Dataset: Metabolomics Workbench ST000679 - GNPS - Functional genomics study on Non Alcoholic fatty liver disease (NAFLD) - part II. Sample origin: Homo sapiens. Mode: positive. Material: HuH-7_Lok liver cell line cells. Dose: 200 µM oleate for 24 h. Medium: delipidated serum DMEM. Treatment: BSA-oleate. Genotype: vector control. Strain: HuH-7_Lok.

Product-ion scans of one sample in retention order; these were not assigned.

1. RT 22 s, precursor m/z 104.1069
104.1049 [100] / 60.0819 [26] / 58.0663 [14] / 59.0735 [1] / 87.0424 [1] / 86.0602 [1]

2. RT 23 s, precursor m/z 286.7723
114.8927 [100] / 112.8952 [97] / 188.8258 [14] / 204.9672 [14] / 136.9391 [10] / 122.9648 [4]

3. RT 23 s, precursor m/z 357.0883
357.0906 [100] / 222.9879 [47] / 112.8938 [33] / 192.9802 [24] / 191.9828 [23] / 116.8916 [17] / 274.8312 [17] / 198.0501 [17] / 299.0216 [14] / 258.9984 [14] / 207.0148 [13] / 166.9492 [12] / 274.9840 [11] / 114.8914 [10] / 224.9910 [10] / 296.9212 [9] / 281.0116 [9] / 283.0219 [8] / 282.8756 [8] / 176.0036 [7] / 193.0373 [6] / 151.9596 [6] / 136.9381 [5] / 253.1220 [5] / 298.8380 [4] / 193.0004 [4] / 244.7969 [4] / 340.2087 [4] / 339.1786 [4] / 320.8957 [4] / 192.9587 [4] / 280.9052 [3] / 109.9140 [3] / 182.0154 [3]

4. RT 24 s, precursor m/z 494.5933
112.8942 [100] / 166.9485 [83] / 322.8861 [50] / 114.8920 [48] / 268.8335 [38] / 262.7573 [38] / 292.8764 [36] / 338.6927 [36] / 222.9904 [33] / 296.8683 [29] / 336.6912 [26] / 396.8167 [25] / 264.7538 [24] / 136.9410 [22] / 270.8249 [21] / 366.8114 [17] / 246.7776 [17] / 338.8594 [15] / 412.7965 [14] / 150.9733 [13] / 294.8701 [12] / 195.9762 [12] / 314.8226 [12] / 322.7090 [11] / 396.8778 [11] / 234.9185 [11] / 116.8900 [11] / 420.6819 [10] / 298.8611 [10] / 396.9804 [10] / 330.9615 [10] / 394.9011 [10] / 308.8504 [9] / 261.9201 [9] / 314.9702 [9] / 320.7137 [9]

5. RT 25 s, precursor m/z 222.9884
222.9876 [100] / 149.0235 [17] / 140.9362 [10] / 177.0566 [2] / 138.9397 [2] / 204.9790 [2] / 124.9229 [1] / 205.1540 [1] / 182.0707 [1] / 93.0321 [1] / 149.0468 [1]

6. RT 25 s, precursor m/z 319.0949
319.0992 [100] / 138.9385 [58] / 136.9403 [35] / 220.9418 [30] / 236.9168 [18] / 218.9438 [17] / 234.9169 [4] / 220.9025 [3] / 112.8955 [2] / 122.9240 [1] / 258.9812 [1]

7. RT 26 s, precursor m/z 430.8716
234.9163 [100] / 332.8946 [91] / 136.9397 [76] / 430.8712 [25] / 333.0750 [4] / 274.0967 [3] / 332.9529 [2] / 395.0308 [2] / 166.9529 [2]

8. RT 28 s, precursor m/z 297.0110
297.0128 [100] / 149.0240 [58] / 150.0253 [40] / 280.1646 [27] / 222.9903 [19] / 206.0939 [15] / 133.0660 [14] / 138.9439 [8] / 116.8914 [8] / 114.8904 [7] / 279.2053 [5] / 136.9412 [5] / 134.0742 [5] / 153.0331 [5] / 135.0802 [4] / 279.1659 [4] / 280.1367 [4] / 105.0697 [3] / 279.1259 [3] / 209.0540 [3] / 214.9779 [3] / 59.0594 [3] / 184.0331 [3] / 261.2013 [2] / 115.0584 [2] / 236.9639 [2] / 237.1507 [2] / 214.8631 [2] / 121.0270 [2] / 279.1494 [2] / 279.2337 [2] / 151.0723 [2] / 145.1000 [2] / 223.0170 [1] / 212.8435 [1] / 205.0780 [1]

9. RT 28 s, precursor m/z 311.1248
311.1258 [100] / 209.1172 [30] / 237.1112 [25] / 255.1191 [10] / 114.8922 [9] / 293.1791 [8] / 212.9732 [8] / 153.0529 [3] / 212.8694 [3] / 136.9389 [3] / 181.1199 [3] / 212.8402 [3] / 112.8945 [3] / 191.1032 [2] / 181.0471 [2] / 111.0448 [1] / 125.0588 [1] / 228.9847 [1] / 228.0218 [1] / 251.0305 [1] / 135.0829 [1] / 294.1660 [1] / 265.1717 [1] / 237.0809 [1] / 219.1044 [1] / 266.8354 [1] / 138.9335 [1] / 238.1068 [1] / 195.0427 [1] / 253.0876 [1] / 123.0798 [1] / 107.0436 [1] / 294.2090 [1] / 221.1146 [1]

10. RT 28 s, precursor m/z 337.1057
337.1044 [100] / 255.1023 [6] / 59.0624 [5] / 236.9198 [4] / 136.9378 [4] / 138.9377 [3] / 238.9104 [3] / 319.2202 [3] / 176.8730 [2] / 239.1063 [2] / 262.7593 [1] / 112.8956 [1] / 239.0758 [1] / 279.2002 [1] / 279.0422 [1] / 254.1035 [1] / 277.0697 [1] / 178.8883 [1] / 255.0685 [1] / 279.0791 [1] / 164.0724 [1] / 319.2322 [1] / 255.0546 [1] / 191.0726 [1] / 140.9301 [1] / 121.0627 [1] / 94.9319 [1] / 319.1992 [1] / 292.9182 [1] / 279.1096 [1] / 277.1239 [1] / 123.1112 [1] / 277.0504 [1] / 221.0538 [1] / 217.0285 [1] / 320.0940 [1]

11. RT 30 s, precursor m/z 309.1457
309.1451 [100] / 112.8946 [7] / 180.0504 [5] / 248.9401 [4] / 136.9370 [3] / 179.0464 [3] / 291.1868 [3] / 160.1131 [3] / 263.1741 [3] / 291.1462 [3] / 231.1413 [3] / 150.9782 [2] / 76.0228 [2] / 273.1733 [2] / 77.0244 [2] / 210.8693 [2] / 208.1645 [2] / 274.1715 [2] / 144.0089 [2] / 59.0587 [2] / 227.0750 [2] / 249.1510 [1] / 165.0884 [1] / 234.9268 [1] / 234.0587 [1] / 84.0449 [1] / 292.0629 [1] / 291.0734 [1] / 226.0121 [1] / 85.0460 [1] / 249.0978 [1] / 247.1148 [1] / 227.0665 [1] / 219.0168 [1] / 213.1104 [1] / 207.1039 [1]

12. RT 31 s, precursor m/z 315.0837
315.0847 [100] / 59.0624 [15] / 297.2500 [4] / 270.1805 [2] / 233.1393 [2] / 298.2057 [2] / 280.2006 [2] / 216.9278 [1] / 297.2097 [1] / 279.1932 [1] / 123.0794 [1] / 150.0293 [1] / 227.0538 [1] / 217.0162 [1] / 125.0900 [1] / 150.9743 [1] / 298.2363 [1] / 297.1452 [1] / 297.2296 [1] / 279.2227 [1] / 123.1131 [1] / 99.0785 [1] / 139.1057 [1] / 88.1193 [1] / 241.0827 [1] / 235.1565 [1] / 233.0575 [1] / 233.0769 [1] / 91.0548 [1] / 102.1295 [1] / 176.8729 [1] / 151.0432 [1] / 135.1187 [1] / 298.1399 [1] / 280.1879 [1] / 255.1374 [1]

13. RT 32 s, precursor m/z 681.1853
425.1344 [100] / 453.1674 [13] / 681.1805 [6] / 454.1675 [4] / 427.1398 [3] / 423.8043 [3] / 621.0944 [2] / 437.2112 [2]

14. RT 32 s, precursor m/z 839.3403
453.1679 [100] / 425.1373 [42] / 839.3453 [15]

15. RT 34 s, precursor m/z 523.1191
425.1356 [100] / 523.1141 [10] / 455.1704 [5] / 441.1396 [4] / 109.0758 [4] / 463.1005 [4]

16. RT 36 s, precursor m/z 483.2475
483.2507 [100] / 415.2155 [17] / 69.0465 [15] / 119.0854 [9] / 281.1434 [4] / 466.1867 [4] / 474.8413 [3] / 409.1719 [3] / 425.1409 [2] / 385.1634 [2] / 135.0839 [2] / 97.0748 [1] / 481.7114 [1] / 184.1774 [1] / 371.2245 [1] / 465.2714 [1] / 465.3536 [1] / 423.2334 [1] / 195.1378 [1] / 302.2738 [1]

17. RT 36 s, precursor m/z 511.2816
453.1660 [100] / 511.2801 [80] / 97.0776 [35] / 437.1952 [19] / 125.1070 [3] / 493.3239 [2] / 476.3129 [2] / 293.1918 [2]

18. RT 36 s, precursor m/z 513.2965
453.1619 [100] / 513.2984 [50] / 99.0921 [28] / 455.1717 [22] / 415.2158 [13] / 259.0663 [10] / 185.0090 [10] / 124.9905 [9] / 233.0479 [9] / 319.0844 [8] / 235.0584 [7] / 119.0844 [6] / 277.0756 [6] / 437.1764 [5] / 379.1158 [5] / 289.0666 [5] / 229.0560 [4] / 215.0358 [4] / 379.0972 [4] / 191.0333 [4] / 245.0270 [3] / 437.1949 [3] / 97.0796 [2] / 58.0668 [2] / 133.0604 [2]

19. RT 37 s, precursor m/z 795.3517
453.1641 [100] / 455.1651 [7] / 381.1545 [5] / 454.1669 [3] / 409.1696 [3] / 437.1924 [3] / 439.1922 [2] / 409.1548 [2] / 381.2711 [2]

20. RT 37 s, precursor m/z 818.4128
415.2112 [100] / 432.2383 [56] / 818.4060 [39] / 387.1782 [28] / 404.2042 [17] / 119.0858 [9] / 281.1390 [4] / 135.0807 [2] / 267.1230 [2]

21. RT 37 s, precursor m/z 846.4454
415.2107 [100] / 432.2375 [52] / 846.4417 [23] / 119.0858 [12] / 281.1382 [9] / 135.0805 [4] / 397.2003 [3] / 295.1175 [3]

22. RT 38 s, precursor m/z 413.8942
88.1132 [100] / 119.0867 [33] / 250.0961 [26] / 355.8564 [21] / 267.1203 [18] / 397.2789 [17] / 373.1155 [16] / 285.1307 [14] / 121.0630 [12] / 209.0849 [8] / 89.0597 [8] / 87.0460 [5] / 135.0942 [3]

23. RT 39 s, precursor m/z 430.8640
297.1331 [100] / 133.0641 [93] / 279.1211 [17] / 415.2166 [6] / 129.0536 [4] / 151.0759 [3] / 281.1376 [3] / 119.0856 [3] / 413.2044 [3]

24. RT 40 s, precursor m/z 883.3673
453.1678 [100] / 469.1626 [24] / 883.3708 [24] / 437.1927 [2]

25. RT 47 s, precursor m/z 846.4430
415.2118 [100] / 432.2386 [29] / 846.4440 [17] / 119.0855 [10] / 281.1383 [7] / 135.0801 [3]

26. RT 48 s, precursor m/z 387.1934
387.1960 [100] / 331.1315 [90] / 370.1859 [44] / 175.0149 [28] / 314.1230 [28] / 275.0681 [9] / 313.1211 [8] / 231.0784 [6] / 83.0498 [3] / 227.0468 [3] / 258.0609 [2] / 369.1852 [2]

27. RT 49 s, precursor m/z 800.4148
415.2121 [100] / 369.1821 [47] / 800.4163 [40] / 432.2391 [30] / 386.2088 [27] / 313.1198 [11] / 119.0853 [9] / 281.1398 [5] / 135.0798 [2]

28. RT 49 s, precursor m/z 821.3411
453.1677 [100] / 437.1922 [18] / 407.1400 [14] / 407.1834 [11]

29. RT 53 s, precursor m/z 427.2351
427.2352 [100] / 59.0629 [21] / 410.3177 [3] / 119.0840 [1] / 133.0854 [1]

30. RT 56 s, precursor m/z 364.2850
88.1118 [100] / 364.2842 [95] / 329.2543 [9] / 347.2887 [7] / 347.1681 [5] / 197.1925 [5] / 242.9810 [5] / 152.0569 [5] / 311.2320 [4] / 263.1382 [4] / 329.1686 [4] / 323.0038 [3] / 329.2070 [3] / 328.3318 [3] / 213.1167 [2] / 347.2260 [2] / 347.3083 [2] / 323.1992 [2] / 311.1800 [2] / 304.1713 [2] / 302.3156 [2]

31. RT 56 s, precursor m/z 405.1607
405.1624 [100] / 349.0977 [91] / 388.1960 [33] / 293.0378 [23] / 175.0120 [18] / 133.0650 [7] / 388.2292 [6] / 332.1347 [6] / 105.0717 [5] / 396.7886 [4] / 119.0246 [4] / 337.1777 [4] / 134.0635 [4] / 254.1405 [4] / 267.1245 [3] / 370.2752 [3] / 361.0033 [3] / 184.0791 [3] / 135.0664 [3] / 129.0973 [2] / 331.1459 [2] / 157.0945 [2] / 252.1258 [2] / 268.1254 [2] / 332.1457 [2] / 346.0294 [2] / 59.0643 [2] / 387.2047 [2] / 301.1485 [2] / 184.0635 [2]

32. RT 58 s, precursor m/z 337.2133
337.2156 [100] / 59.0621 [64] / 133.0643 [5] / 279.0890 [4] / 254.1560 [3] / 277.0770 [3] / 159.1192 [3] / 320.2410 [3] / 319.2160 [3] / 187.1128 [3] / 221.1102 [2] / 157.1089 [2] / 301.2067 [2] / 276.9942 [1]

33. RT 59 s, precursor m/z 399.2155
343.1307 [100] / 119.0856 [22] / 287.0704 [18] / 317.1071 [10] / 227.0474 [8] / 283.1084 [6] / 235.1463 [5] / 338.9708 [5] / 83.0506 [4] / 381.3181 [3] / 220.1278 [3] / 147.0791 [3] / 175.0168 [3] / 250.0904 [3] / 257.0527 [3] / 299.1573 [2]

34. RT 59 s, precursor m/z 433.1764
416.2145 [100] / 119.0855 [29] / 120.0884 [15] / 282.1436 [11] / 135.0796 [11] / 136.0829 [8] / 433.1782 [6] / 281.1377 [6] / 392.1715 [5] / 133.0646 [5] / 107.0862 [3] / 398.2001 [3] / 134.0643 [3] / 351.0975 [3] / 296.1270 [2]

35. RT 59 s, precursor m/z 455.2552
455.2532 [100] / 59.0627 [19] / 395.1417 [1] / 119.0850 [1] / 438.3637 [1] / 395.2287 [1] / 420.3442 [1] / 337.2005 [1]

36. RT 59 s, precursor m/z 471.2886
454.3401 [100] / 59.0636 [70] / 409.3397 [21] / 297.2186 [15] / 351.1377 [14] / 411.1620 [14] / 453.3321 [14] / 88.1111 [13] / 427.1349 [11] / 413.2013 [10] / 411.0953 [10] / 119.0817 [10] / 328.2108 [9] / 103.1388 [9] / 133.0858 [9] / 295.2470 [8] / 454.3691 [8] / 430.1483 [8] / 411.1310 [8] / 102.1252 [7] / 177.1078 [7] / 113.0636 [7] / 129.0980 [6] / 221.1406 [6] / 453.2915 [5] / 89.0627 [5] / 178.1170 [5] / 390.3057 [5] / 327.2041 [5] / 74.0939 [4] / 71.0903 [3]

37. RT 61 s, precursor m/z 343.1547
163.0737 [100] / 302.1449 [49] / 105.0343 [26] / 301.1391 [17] / 263.1464 [13] / 308.2619 [10] / 287.0698 [8] / 326.2854 [8] / 176.0899 [7] / 77.0387 [6] / 241.9914 [6] / 59.0631 [4] / 307.2589 [4] / 98.9886 [3] / 326.2053 [3] / 325.2194 [3] / 283.1744 [3] / 260.9738 [2] / 256.1698 [2] / 128.0592 [2] / 227.0521 [2]

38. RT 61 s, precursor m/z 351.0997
351.0999 [100] / 277.0849 [12] / 333.2705 [5] / 319.2232 [5] / 193.1570 [4] / 193.0644 [3] / 259.0739 [3] / 267.1509 [2] / 301.2249 [1] / 133.0614 [1] / 231.0788 [1] / 149.0634 [1] / 333.2337 [1] / 333.2010 [1] / 310.2373 [1] / 293.1646 [1] / 119.0821 [1] / 250.0939 [1] / 93.0737 [1] / 129.0594 [1] / 125.0599 [1] / 105.0698 [1] / 173.1267 [1] / 163.0200 [1] / 157.1025 [1] / 231.0627 [1]

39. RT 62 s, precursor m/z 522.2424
505.2292 [100] / 522.2445 [83] / 449.1493 [74] / 393.0836 [27] / 337.0216 [16] / 105.0698 [12] / 265.1082 [10] / 385.1764 [9] / 385.1592 [8] / 184.0712 [7] / 119.0456 [6] / 337.2707 [6] / 260.9814 [5] / 441.2265 [4] / 421.1600 [4] / 504.2469 [3] / 88.1112 [3] / 437.1815 [3] / 223.1062 [3] / 121.0643 [3] / 135.1161 [2] / 505.2841 [2] / 111.0442 [2]

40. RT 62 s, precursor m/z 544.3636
544.3578 [100] / 88.1118 [14] / 484.1897 [9] / 527.4119 [7] / 424.1967 [7] / 527.1982 [7] / 527.1776 [5] / 471.1381 [5] / 527.2922 [2] / 266.1712 [2] / 184.0772 [1] / 146.1580 [1] / 527.2679 [1] / 471.1144 [1] / 426.6993 [1] / 161.1262 [1] / 261.0981 [1]
